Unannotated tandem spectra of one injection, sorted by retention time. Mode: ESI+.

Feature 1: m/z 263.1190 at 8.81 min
MZ = 83.049, height = 1000
MZ = 81.034, height = 230
MZ = 137.093, height = 230
MZ = 109.099, height = 178
MZ = 105.071, height = 172
MZ = 180.096, height = 87
MZ = 95.083, height = 86
MZ = 107.089, height = 84
MZ = 159.075, height = 78
MZ = 95.047, height = 75
MZ = 119.090, height = 74
MZ = 117.068, height = 71
MZ = 135.080, height = 70
MZ = 99.039, height = 69
MZ = 91.050, height = 68
MZ = 149.064, height = 68
MZ = 145.063, height = 56
MZ = 149.096, height = 56
MZ = 84.052, height = 55
MZ = 107.050, height = 55
MZ = 158.096, height = 50
MZ = 137.035, height = 49
MZ = 165.088, height = 49
MZ = 173.069, height = 47
MZ = 82.055, height = 45
MZ = 124.078, height = 45
MZ = 171.079, height = 44
MZ = 121.062, height = 42

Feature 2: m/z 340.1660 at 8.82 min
MZ = 83.049, height = 1000
MZ = 245.118, height = 197
MZ = 137.095, height = 155
MZ = 127.038, height = 150
MZ = 81.033, height = 144
MZ = 109.100, height = 59
MZ = 246.119, height = 50
MZ = 84.052, height = 43
MZ = 149.098, height = 38
MZ = 111.046, height = 24

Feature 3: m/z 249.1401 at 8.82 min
MZ = 83.049, height = 1000
MZ = 105.070, height = 466
MZ = 93.068, height = 204
MZ = 151.077, height = 197
MZ = 95.087, height = 181
MZ = 79.054, height = 125
MZ = 91.053, height = 123
MZ = 107.085, height = 105
MZ = 133.067, height = 79
MZ = 67.055, height = 52
MZ = 159.089, height = 52
MZ = 152.077, height = 50
MZ = 109.063, height = 47
MZ = 95.048, height = 47
MZ = 145.110, height = 45
MZ = 103.052, height = 45
MZ = 119.088, height = 44
MZ = 123.079, height = 43
MZ = 193.077, height = 43
MZ = 121.063, height = 39
MZ = 99.079, height = 38
MZ = 108.089, height = 37
MZ = 109.026, height = 35
MZ = 84.051, height = 34
MZ = 165.094, height = 34
MZ = 185.132, height = 31
MZ = 203.141, height = 31

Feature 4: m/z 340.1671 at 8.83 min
MZ = 83.049, height = 1000
MZ = 81.034, height = 202
MZ = 137.095, height = 184
MZ = 127.038, height = 132
MZ = 245.116, height = 125
MZ = 84.054, height = 56
MZ = 109.103, height = 39
MZ = 149.097, height = 33
MZ = 263.126, height = 33
MZ = 246.121, height = 31
MZ = 165.086, height = 24
MZ = 67.053, height = 21

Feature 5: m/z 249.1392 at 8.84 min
MZ = 83.049, height = 1000
MZ = 105.068, height = 385
MZ = 151.075, height = 281
MZ = 79.051, height = 194
MZ = 133.064, height = 138
MZ = 91.060, height = 129
MZ = 152.082, height = 94
MZ = 95.085, height = 91
MZ = 107.085, height = 91
MZ = 93.069, height = 75
MZ = 69.031, height = 70
MZ = 131.086, height = 70
MZ = 80.061, height = 55
MZ = 166.066, height = 54
MZ = 67.052, height = 52
MZ = 96.056, height = 51
MZ = 119.090, height = 51
MZ = 159.079, height = 47

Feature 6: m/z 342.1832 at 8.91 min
MZ = 83.049, height = 1000
MZ = 211.096, height = 350
MZ = 209.080, height = 266
MZ = 165.087, height = 226
MZ = 119.085, height = 187
MZ = 147.080, height = 185
MZ = 191.069, height = 173
MZ = 193.083, height = 142
MZ = 163.073, height = 123
MZ = 84.053, height = 114
MZ = 145.060, height = 108
MZ = 149.090, height = 101
MZ = 181.086, height = 98
MZ = 137.058, height = 95
MZ = 151.078, height = 89
MZ = 107.088, height = 86
MZ = 111.045, height = 85
MZ = 91.056, height = 83
MZ = 121.109, height = 83
MZ = 105.069, height = 79
MZ = 192.071, height = 77
MZ = 210.079, height = 77
MZ = 175.073, height = 65
MZ = 109.101, height = 64
MZ = 127.038, height = 63
MZ = 135.082, height = 61
MZ = 69.035, height = 58
MZ = 81.033, height = 57

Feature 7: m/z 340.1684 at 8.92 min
MZ = 83.049, height = 1000
MZ = 209.083, height = 209
MZ = 191.071, height = 178
MZ = 211.097, height = 104
MZ = 163.075, height = 101
MZ = 181.085, height = 100
MZ = 147.079, height = 99
MZ = 165.093, height = 89
MZ = 145.061, height = 79
MZ = 119.086, height = 77
MZ = 107.086, height = 74
MZ = 84.053, height = 56
MZ = 137.060, height = 52
MZ = 193.087, height = 49
MZ = 151.076, height = 46
MZ = 135.080, height = 45
MZ = 175.078, height = 45
MZ = 245.113, height = 42
MZ = 137.095, height = 38
MZ = 173.058, height = 35
MZ = 127.035, height = 35
MZ = 149.094, height = 33
MZ = 79.056, height = 33
MZ = 117.069, height = 32
MZ = 210.083, height = 27
MZ = 105.070, height = 26
MZ = 212.117, height = 26
MZ = 131.083, height = 24

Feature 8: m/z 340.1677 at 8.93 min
MZ = 83.049, height = 1000
MZ = 209.079, height = 135
MZ = 191.073, height = 128
MZ = 147.079, height = 87
MZ = 211.099, height = 76
MZ = 193.085, height = 72
MZ = 119.085, height = 69
MZ = 84.053, height = 58
MZ = 181.085, height = 53
MZ = 137.059, height = 46
MZ = 135.078, height = 44
MZ = 163.077, height = 42
MZ = 145.065, height = 38
MZ = 107.084, height = 36
MZ = 149.095, height = 33
MZ = 165.094, height = 32
MZ = 149.055, height = 30
MZ = 105.069, height = 30
MZ = 210.086, height = 29
MZ = 175.076, height = 26
MZ = 111.043, height = 24
MZ = 151.073, height = 23
MZ = 91.056, height = 23
MZ = 125.024, height = 22

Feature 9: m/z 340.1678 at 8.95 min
MZ = 83.049, height = 1000
MZ = 191.070, height = 125
MZ = 209.082, height = 119
MZ = 181.083, height = 109
MZ = 163.075, height = 63
MZ = 211.098, height = 54
MZ = 147.082, height = 49
MZ = 84.053, height = 47
MZ = 165.092, height = 45
MZ = 137.061, height = 42
MZ = 119.086, height = 39
MZ = 145.066, height = 36
MZ = 137.091, height = 32
MZ = 193.089, height = 31
MZ = 135.083, height = 30
MZ = 93.070, height = 30
MZ = 91.057, height = 30
MZ = 161.059, height = 29
MZ = 251.106, height = 28
MZ = 107.086, height = 26
MZ = 279.101, height = 25
MZ = 105.069, height = 24
MZ = 125.020, height = 23
MZ = 203.087, height = 21
MZ = 164.081, height = 21
MZ = 117.068, height = 20

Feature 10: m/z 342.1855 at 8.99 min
MZ = 83.049, height = 1000
MZ = 211.095, height = 281
MZ = 193.089, height = 142
MZ = 181.086, height = 124
MZ = 147.080, height = 114
MZ = 119.088, height = 96
MZ = 165.089, height = 93
MZ = 107.086, height = 90
MZ = 84.052, height = 89
MZ = 163.075, height = 89
MZ = 209.084, height = 89
MZ = 135.080, height = 78
MZ = 151.077, height = 77
MZ = 149.101, height = 64
MZ = 93.069, height = 59
MZ = 175.073, height = 52
MZ = 137.098, height = 52
MZ = 137.062, height = 51
MZ = 111.041, height = 45
MZ = 145.062, height = 44
MZ = 121.098, height = 43
MZ = 212.099, height = 43
MZ = 191.070, height = 40
MZ = 269.106, height = 39
MZ = 81.035, height = 32
MZ = 91.059, height = 31
MZ = 245.108, height = 31
MZ = 265.143, height = 31

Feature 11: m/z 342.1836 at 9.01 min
MZ = 83.049, height = 1000
MZ = 211.095, height = 834
MZ = 193.085, height = 310
MZ = 147.081, height = 284
MZ = 119.084, height = 211
MZ = 165.092, height = 189
MZ = 209.081, height = 179
MZ = 191.077, height = 159
MZ = 107.084, height = 132
MZ = 151.078, height = 131
MZ = 163.078, height = 127
MZ = 175.071, height = 126
MZ = 93.071, height = 118
MZ = 181.090, height = 115
MZ = 84.050, height = 101
MZ = 210.082, height = 95
MZ = 125.026, height = 91
MZ = 212.098, height = 91
MZ = 137.062, height = 90
MZ = 111.045, height = 83
MZ = 135.085, height = 83
MZ = 251.101, height = 83
MZ = 149.095, height = 73
MZ = 194.088, height = 66
MZ = 109.068, height = 63
MZ = 219.148, height = 57
MZ = 149.054, height = 51
MZ = 105.067, height = 49

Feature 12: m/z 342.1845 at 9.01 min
MZ = 83.048, height = 1000
MZ = 211.097, height = 775
MZ = 165.090, height = 395
MZ = 193.085, height = 391
MZ = 191.068, height = 361
MZ = 147.080, height = 337
MZ = 209.079, height = 334
MZ = 119.089, height = 268
MZ = 210.088, height = 220
MZ = 163.077, height = 218
MZ = 107.086, height = 207
MZ = 181.087, height = 187
MZ = 137.058, height = 185
MZ = 84.054, height = 158
MZ = 105.070, height = 148
MZ = 79.052, height = 131
MZ = 149.062, height = 130
MZ = 192.067, height = 123
MZ = 175.076, height = 105
MZ = 137.096, height = 104
MZ = 125.026, height = 101
MZ = 265.154, height = 100
MZ = 145.062, height = 97
MZ = 93.073, height = 94
MZ = 149.095, height = 93
MZ = 151.080, height = 91
MZ = 117.070, height = 86
MZ = 223.146, height = 82

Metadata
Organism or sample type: Eremophila campanulata
Instrument: micrOTOF-Q II
Sample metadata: phylogenetic clade: h10; material: leaf extract; setting: eremean
Project: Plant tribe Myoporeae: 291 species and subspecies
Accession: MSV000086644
